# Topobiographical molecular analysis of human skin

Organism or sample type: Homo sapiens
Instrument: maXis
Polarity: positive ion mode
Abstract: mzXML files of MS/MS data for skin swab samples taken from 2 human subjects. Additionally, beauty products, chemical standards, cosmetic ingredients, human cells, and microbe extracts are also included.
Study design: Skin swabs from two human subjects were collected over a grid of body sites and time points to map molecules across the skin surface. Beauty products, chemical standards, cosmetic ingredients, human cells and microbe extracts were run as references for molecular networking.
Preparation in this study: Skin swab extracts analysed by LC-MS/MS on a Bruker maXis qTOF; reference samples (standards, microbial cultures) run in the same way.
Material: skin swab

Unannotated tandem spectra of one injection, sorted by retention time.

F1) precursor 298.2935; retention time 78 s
Product m/z = 90.8740, 94.0782, 95.0861, 97.1052, 103.0754, 107.0487, 109.1013, 123.1169, 125.1294, 126.1009, 127.1576, 136.1179, 137.1324, 149.1331, 151.1502, 155.1780, 161.1031, 166.1204, 174.1607, 185.1123, 186.1307, 189.0225, 200.0045, 201.1804, 215.2016, 221.2297, 239.2375, 240.2358, 257.2470, 258.2501, 259.2587, 261.2633, 275.2569, 276.2611, 277.2703, 296.1876
RelativeIntensity = 4, 4, 8, 4, 6, 3, 4, 7, 6, 4, 4, 3, 3, 7, 7, 4, 3, 4, 3, 3, 4, 4, 5, 4, 10, 3, 25, 6, 100, 16, 3, 3, 18, 12, 3, 4

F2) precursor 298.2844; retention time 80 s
Product m/z = 95.0828, 135.1085, 138.9016, 139.0539, 145.1181, 147.1137, 153.1268, 154.9330, 165.1610, 177.1604, 219.2071, 237.2212, 239.0775, 239.2365, 240.2372, 255.2505, 257.2470, 257.2843, 258.2491, 261.2249, 265.2473, 275.2607, 276.2618
RelativeIntensity = 7, 6, 7, 7, 7, 4, 6, 7, 6, 11, 11, 7, 6, 9, 5, 10, 100, 15, 14, 6, 7, 8, 6

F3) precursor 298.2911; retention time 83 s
Product m/z = 95.0798, 111.1149, 112.0803, 114.0782, 123.1196, 151.1492, 153.1292, 159.1346, 163.1308, 179.1426, 181.1547, 185.1556, 185.9735, 205.1774, 220.1913, 221.2235, 222.2316, 228.9924, 233.0297, 237.2192, 239.1266, 239.2336, 257.2473, 258.2486, 258.2866, 259.2524, 275.2603, 276.2644, 278.0887, 279.0609
RelativeIntensity = 5, 9, 5, 6, 7, 8, 6, 5, 7, 5, 6, 6, 6, 7, 6, 6, 5, 5, 3, 6, 5, 13, 100, 9, 6, 6, 24, 8, 5, 6

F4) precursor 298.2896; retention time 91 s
Product m/z = 95.0846, 97.0675, 105.0342, 109.0988, 109.1156, 111.0818, 111.1186, 112.0804, 117.0942, 119.0861, 121.0883, 125.1317, 137.1312, 145.1216, 150.0061, 163.1258, 165.1610, 166.1641, 173.1479, 180.1847, 197.1582, 201.1845, 221.2252, 237.2219, 239.2370, 255.2252, 257.2476, 257.9417, 258.2545, 275.2608, 276.2614, 295.1998
RelativeIntensity = 7, 8, 8, 7, 11, 11, 7, 8, 6, 8, 9, 14, 7, 10, 9, 7, 23, 8, 8, 7, 8, 7, 9, 5, 28, 7, 100, 8, 16, 26, 6, 8

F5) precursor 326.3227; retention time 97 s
Product m/z = 95.0856, 107.0816, 108.8665, 109.1011, 110.1064, 111.0807, 117.0899, 121.0993, 125.0983, 131.1060, 138.1365, 145.1181, 149.1308, 153.1282, 155.1409, 167.1779, 187.1652, 199.1677, 208.2245, 216.1953, 229.2085, 229.9773, 233.2177, 249.2606, 265.2473, 267.0572, 267.2701, 268.2753, 285.2786, 285.3365, 286.2805, 287.2862, 303.2889, 304.2930
RelativeIntensity = 5, 5, 5, 11, 5, 5, 8, 5, 5, 5, 5, 5, 5, 5, 6, 6, 5, 5, 5, 3, 5, 5, 3, 5, 5, 5, 11, 6, 100, 5, 23, 8, 14, 6

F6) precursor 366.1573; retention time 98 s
Product m/z = 109.0658, 116.0659, 117.0016, 120.0797, 160.0325, 160.1080, 337.0184
RelativeIntensity = 85, 74, 74, 74, 70, 78, 100

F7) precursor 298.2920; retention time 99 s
Product m/z = 97.0635, 97.1007, 117.0914, 121.0774, 135.1201, 151.1478, 163.1512, 177.1657, 191.0122, 191.1606, 202.0568, 202.1868, 203.9433, 215.1958, 218.8893, 222.2287, 233.8770, 237.2219, 239.2363, 240.2349, 257.2462, 258.2549, 259.2598, 275.2564, 276.2593, 283.0874, 296.2391
RelativeIntensity = 5, 6, 6, 7, 6, 7, 6, 7, 7, 6, 5, 5, 6, 8, 6, 8, 6, 7, 9, 5, 100, 22, 5, 24, 14, 6, 6

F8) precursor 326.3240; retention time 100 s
Product m/z = 89.0355, 95.0843, 113.1289, 123.1150, 125.0918, 137.1272, 167.1405, 168.1510, 201.1905, 222.0124, 229.0706, 229.2138, 248.8494, 265.2493, 267.2632, 268.2649, 281.1872, 285.2784, 285.3531, 286.2807, 287.2841, 303.2906, 304.2970, 305.3001
RelativeIntensity = 5, 7, 6, 4, 4, 3, 3, 4, 4, 4, 5, 5, 6, 7, 16, 3, 4, 100, 5, 28, 4, 18, 9, 4

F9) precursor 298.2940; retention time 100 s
Product m/z = 95.0822, 109.0990, 110.0709, 116.0702, 117.0920, 121.1036, 125.0983, 149.1345, 151.0720, 155.1780, 159.1319, 163.1377, 166.0077, 167.1393, 177.1418, 179.1826, 187.1711, 195.1672, 205.1973, 215.2017, 219.2083, 221.2192, 233.0537, 233.2146, 237.2243, 239.2387, 240.2488, 256.2679, 257.2469, 258.2487, 259.2507, 263.1048, 275.2583, 276.0237, 276.2596, 285.2793
RelativeIntensity = 5, 6, 5, 5, 5, 6, 5, 5, 6, 6, 6, 5, 5, 5, 5, 7, 5, 5, 5, 5, 7, 5, 5, 5, 5, 18, 6, 5, 100, 30, 5, 5, 29, 5, 9, 6

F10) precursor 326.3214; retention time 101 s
Product m/z = 91.0560, 95.0802, 97.0674, 99.1176, 103.0742, 107.0845, 109.1022, 111.1175, 122.1033, 125.0931, 131.1050, 135.1177, 137.1353, 167.1625, 185.1475, 187.1746, 201.1844, 205.1774, 215.1951, 249.2636, 264.0764, 267.2661, 268.2727, 269.2743, 285.2781, 286.2811, 287.2795, 303.2876, 304.2940, 311.0588
RelativeIntensity = 2, 2, 2, 2, 3, 2, 4, 3, 3, 3, 2, 4, 3, 2, 2, 3, 3, 2, 4, 3, 2, 16, 6, 3, 100, 20, 3, 13, 5, 2

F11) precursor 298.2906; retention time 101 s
Product m/z = 95.0856, 97.1027, 98.1024, 103.0745, 109.1009, 117.0941, 121.1014, 123.1157, 125.0959, 125.1330, 137.1275, 151.1478, 152.1614, 153.1243, 161.1385, 165.1609, 167.1419, 171.1341, 177.1154, 185.0447, 194.0550, 201.1837, 219.2012, 221.2220, 229.2121, 237.2212, 239.2356, 240.2347, 257.0324, 257.1440, 257.2463, 258.2516, 259.2615, 260.3003, 275.2584, 276.2634
RelativeIntensity = 7, 3, 4, 6, 3, 6, 4, 6, 3, 4, 6, 6, 4, 4, 4, 3, 3, 3, 4, 3, 3, 6, 6, 3, 4, 4, 14, 3, 4, 3, 100, 20, 3, 3, 26, 3

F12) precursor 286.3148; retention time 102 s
Product m/z = 103.0803, 109.1001, 117.0942, 121.1014, 123.1191, 126.0965, 133.0986, 139.1164, 139.1478, 149.1290, 153.0530, 154.1347, 159.1359, 163.1516, 165.9156, 171.1341, 173.1540, 179.0735, 187.1672, 191.1724, 201.1828, 202.1812, 215.2000, 216.2033, 238.9392, 243.2309, 244.2326, 247.2463, 249.1413, 257.2492, 267.2582, 284.3097
RelativeIntensity = 91, 52, 76, 43, 39, 43, 50, 43, 41, 80, 56, 50, 100, 41, 48, 46, 87, 41, 35, 30, 43, 46, 67, 46, 50, 46, 46, 54, 43, 50, 33, 41

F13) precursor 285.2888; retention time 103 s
Product m/z = 103.0743, 105.0301, 107.0837, 109.0989, 110.1044, 112.1204, 114.1335, 115.0785, 117.0932, 121.0993, 122.1034, 125.0939, 131.1043, 139.1141, 149.1300, 151.1064, 154.1372, 155.1460, 163.1487, 167.1857, 172.9936, 173.1544, 183.1673, 185.1530, 191.1800, 201.1823, 205.2014, 206.1955, 219.1925, 247.2410, 249.1853, 257.0995, 265.2487, 267.1840, 268.2575, 283.2672
RelativeIntensity = 44, 19, 21, 41, 22, 19, 22, 22, 33, 21, 18, 30, 21, 37, 61, 21, 20, 21, 19, 21, 20, 19, 22, 31, 23, 100, 21, 19, 20, 40, 26, 23, 33, 23, 28, 29

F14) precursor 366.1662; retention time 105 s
Product m/z = 110.0793, 152.9596, 243.0954, 281.1173, 285.2738, 288.0396, 320.1719, 323.1273
RelativeIntensity = 61, 61, 100, 66, 53, 55, 55, 50

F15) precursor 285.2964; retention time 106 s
Product m/z = 91.0542, 103.0740, 107.0835, 110.0668, 115.0746, 117.0892, 121.1003, 124.1196, 125.0972, 127.0987, 129.0946, 131.1050, 135.1148, 137.1319, 139.1133, 145.1267, 150.1386, 153.0678, 163.1459, 167.1497, 168.0686, 173.1497, 185.1516, 195.1745, 201.1818, 205.1864, 215.1941, 219.1865, 229.2143, 233.0842, 240.1423, 241.8769, 243.2281, 264.0991, 268.9156, 283.1595
RelativeIntensity = 27, 97, 89, 30, 77, 100, 28, 31, 53, 34, 34, 30, 54, 31, 46, 63, 28, 31, 27, 46, 30, 51, 28, 28, 69, 31, 30, 31, 45, 36, 27, 27, 38, 31, 35, 45

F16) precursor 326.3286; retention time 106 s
Product m/z = 95.0847, 103.0739, 109.0999, 123.1126, 127.0695, 137.1289, 141.0633, 150.1376, 153.1219, 159.1409, 165.1665, 167.1523, 169.1968, 171.1405, 186.8313, 199.0751, 201.1848, 209.0860, 211.1437, 214.2549, 220.9473, 224.0046, 229.2121, 247.2354, 249.2606, 265.2541, 267.2132, 267.2688, 268.2659, 285.2785, 286.2825, 287.2794, 303.2901, 304.2980, 307.1267, 307.1511
RelativeIntensity = 3, 6, 4, 3, 3, 4, 3, 5, 4, 3, 4, 4, 3, 4, 4, 4, 4, 4, 4, 3, 4, 4, 3, 3, 4, 4, 4, 27, 3, 100, 17, 6, 33, 7, 4, 7

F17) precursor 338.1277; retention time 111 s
Product m/z = 125.9849, 179.0762, 182.0884, 184.1156, 229.1128, 258.2515, 265.1729, 294.9675, 303.0948, 323.2810
RelativeIntensity = 73, 73, 47, 67, 100, 90, 77, 70, 63, 70

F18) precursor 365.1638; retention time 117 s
Product m/z = 117.0597, 131.9793, 136.0785, 140.0568, 153.0530, 157.0336, 167.0658, 209.0975, 232.0836, 240.1238, 277.1579, 286.2776, 301.1423, 305.2515, 324.0679, 342.1844, 363.1772
RelativeIntensity = 72, 72, 86, 72, 69, 69, 100, 79, 72, 86, 72, 83, 72, 66, 79, 76, 55

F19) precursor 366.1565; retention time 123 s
Product m/z = 103.0529, 117.0898, 136.0762, 146.0609, 148.0475, 167.0638, 168.0681, 171.0977, 198.0861, 206.0612, 245.2216, 246.0754, 304.1548, 354.6868, 356.7003
RelativeIntensity = 76, 84, 92, 84, 76, 100, 96, 80, 92, 92, 80, 80, 92, 88, 84

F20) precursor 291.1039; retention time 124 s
Product m/z = 92.0605, 105.0362, 111.0053, 111.0451, 119.0493, 123.0444, 130.9421, 137.0636, 139.0387, 140.0395, 141.0658, 147.0439, 149.9647, 158.0093, 165.0521, 168.9848, 180.0763, 181.0610, 187.0698, 188.1271, 192.0826, 201.0745, 205.0717, 207.0612, 217.0460, 219.0746, 232.0593, 233.0697, 249.0772, 251.0821, 271.1142, 273.0739, 275.0996, 286.2977, 288.9648, 289.1266
RelativeIntensity = 7, 7, 7, 9, 13, 52, 7, 10, 100, 14, 8, 12, 15, 9, 39, 7, 8, 13, 9, 7, 8, 8, 7, 15, 7, 7, 9, 8, 19, 26, 8, 7, 7, 8, 8, 8

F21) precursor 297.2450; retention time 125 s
Product m/z = 103.0780, 105.0362, 109.1017, 117.0899, 121.1015, 123.0411, 127.1525, 131.0514, 133.0838, 135.1178, 136.0716, 149.1216, 151.1479, 153.1662, 155.0840, 169.0830, 181.0611, 197.1324, 209.1177, 211.0513, 219.2081, 221.2295, 239.0130, 239.2365, 252.0020, 257.2466, 258.2473, 259.2611, 263.0952, 275.2543, 276.2589, 288.1611
RelativeIntensity = 7, 7, 23, 20, 6, 6, 7, 8, 8, 7, 9, 8, 12, 6, 7, 8, 7, 6, 7, 8, 13, 7, 12, 18, 7, 100, 12, 6, 6, 26, 6, 7

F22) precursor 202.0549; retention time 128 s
Product m/z = 93.0724, 109.0658, 114.9718, 118.0513, 128.9545, 129.0381, 131.0551, 137.9402, 141.0893, 143.0620, 151.0721, 156.0709, 162.0104, 165.0869, 167.0674, 175.0308, 184.1302, 190.0682, 190.0901, 193.0620, 200.1987, 200.2359
RelativeIntensity = 48, 40, 42, 40, 37, 42, 77, 44, 42, 44, 42, 38, 37, 100, 40, 67, 38, 46, 46, 42, 37, 35

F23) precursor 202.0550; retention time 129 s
Product m/z = 99.9464, 101.0565, 103.0650, 104.0483, 119.0883, 121.1015, 123.9535, 125.0561, 131.0591, 133.0711, 133.9740, 135.9431, 141.9739, 143.0586, 143.9946, 150.0475, 153.1342, 156.1352, 157.0984, 158.0728, 158.9554, 169.0494, 169.0882, 175.0344, 177.9817, 181.9611, 184.0760, 184.1075, 188.0917, 200.2016
RelativeIntensity = 52, 41, 35, 35, 41, 43, 41, 52, 100, 37, 35, 41, 39, 54, 37, 43, 39, 33, 35, 37, 65, 35, 39, 74, 37, 35, 41, 41, 44, 54

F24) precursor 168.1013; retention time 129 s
Product m/z = 96.0477, 98.9570, 99.0421, 109.0699, 110.0355, 111.0087, 112.9915, 117.0906, 118.0880, 121.0556, 125.0591, 126.0282, 131.1068, 142.0587, 149.1167, 150.1177, 151.0355, 151.1205
RelativeIntensity = 7, 8, 7, 7, 7, 6, 8, 18, 7, 8, 8, 13, 13, 9, 100, 9, 7, 8

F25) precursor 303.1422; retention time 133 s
Product m/z = 94.0384, 98.9728, 115.0550, 122.0367, 123.0455, 133.0620, 137.0599, 138.0645, 143.1146, 152.0561, 155.1263, 157.1359, 159.0983, 165.0691, 171.1059, 185.0827, 208.1012, 221.0833, 226.0775, 241.0931, 245.0069, 257.0612, 259.2494, 267.0573, 269.1483, 269.2288, 273.1095, 283.1544, 285.1129, 285.2781, 287.1347, 301.0596
RelativeIntensity = 6, 6, 6, 16, 6, 7, 100, 8, 6, 6, 6, 7, 7, 6, 8, 8, 7, 8, 7, 5, 6, 7, 7, 10, 9, 7, 9, 7, 6, 6, 5, 7

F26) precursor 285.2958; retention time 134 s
Product m/z = 107.0857, 109.0616, 113.0591, 121.0981, 130.0632, 137.1335, 138.9813, 153.0530, 153.1268, 168.1355, 169.0468, 185.1313, 189.0799, 191.0699, 195.1735, 201.1852, 233.2086, 249.1440, 250.1905, 252.0556, 253.0836, 265.1454, 265.2541, 268.0685, 279.0344, 283.1514, 283.7300
RelativeIntensity = 50, 40, 38, 32, 40, 38, 38, 38, 40, 38, 50, 56, 44, 40, 50, 74, 38, 34, 40, 50, 70, 48, 40, 48, 40, 100, 40

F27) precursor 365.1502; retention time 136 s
Product m/z = 100.0756, 102.0523, 120.0819, 123.0433, 127.0338, 145.0248, 167.0725, 171.0978, 182.0819, 183.1039, 185.0869, 197.1276, 204.0824, 207.1131, 250.0901, 259.0606, 271.0817, 281.0708, 285.2773, 299.1516, 304.2314, 321.2326, 327.1174, 350.1803
RelativeIntensity = 48, 50, 65, 48, 52, 48, 100, 50, 52, 32, 52, 55, 50, 52, 48, 52, 57, 48, 48, 50, 50, 52, 52, 60

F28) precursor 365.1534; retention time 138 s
Product m/z = 123.0432, 135.0368, 137.0566, 143.1203, 167.0722, 195.0172, 200.0496, 237.0497, 244.1144, 259.0571, 295.9653, 315.0866, 331.0229, 338.0191, 338.6591, 345.1350, 363.1606
RelativeIntensity = 54, 49, 100, 62, 59, 67, 54, 54, 51, 56, 56, 67, 54, 56, 56, 46, 77

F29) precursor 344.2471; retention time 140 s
Product m/z = 103.0570, 105.0339, 107.0524, 108.0260, 109.0638, 118.0449, 131.0719, 133.0872, 134.0914, 138.0548, 143.1110, 159.0232, 163.0752, 164.0770, 167.0701, 177.1140, 181.0500, 185.0796, 215.1435, 216.1098, 218.0959, 218.1195, 239.1499, 240.1578, 241.1479, 246.8590, 275.1196, 283.7135, 289.0867, 297.1468, 307.2000, 309.1685, 324.8560, 325.0925, 327.2020, 328.2061
RelativeIntensity = 6, 34, 8, 6, 7, 6, 7, 27, 8, 6, 6, 6, 74, 25, 6, 23, 7, 11, 8, 8, 7, 8, 8, 7, 6, 9, 7, 7, 8, 7, 7, 6, 7, 6, 100, 29

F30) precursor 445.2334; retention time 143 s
Product m/z = 109.0803, 110.0710, 115.0507, 121.0993, 123.0830, 125.0939, 127.0382, 141.0893, 147.0853, 148.0814, 153.0924, 157.1109, 169.0856, 173.0956, 175.0778, 186.1010, 187.1113, 189.0855, 193.0852, 199.1172, 200.0947, 201.1310, 205.0559, 217.1241, 240.0530, 247.1323, 265.1443, 266.1494, 267.1157, 276.1625, 319.1690, 339.1461, 341.0122, 384.2168, 413.2323, 435.6683
RelativeIntensity = 7, 7, 7, 7, 8, 7, 7, 7, 14, 8, 7, 8, 7, 7, 8, 9, 7, 10, 8, 9, 7, 11, 9, 7, 7, 35, 100, 32, 7, 7, 8, 8, 7, 8, 8, 8
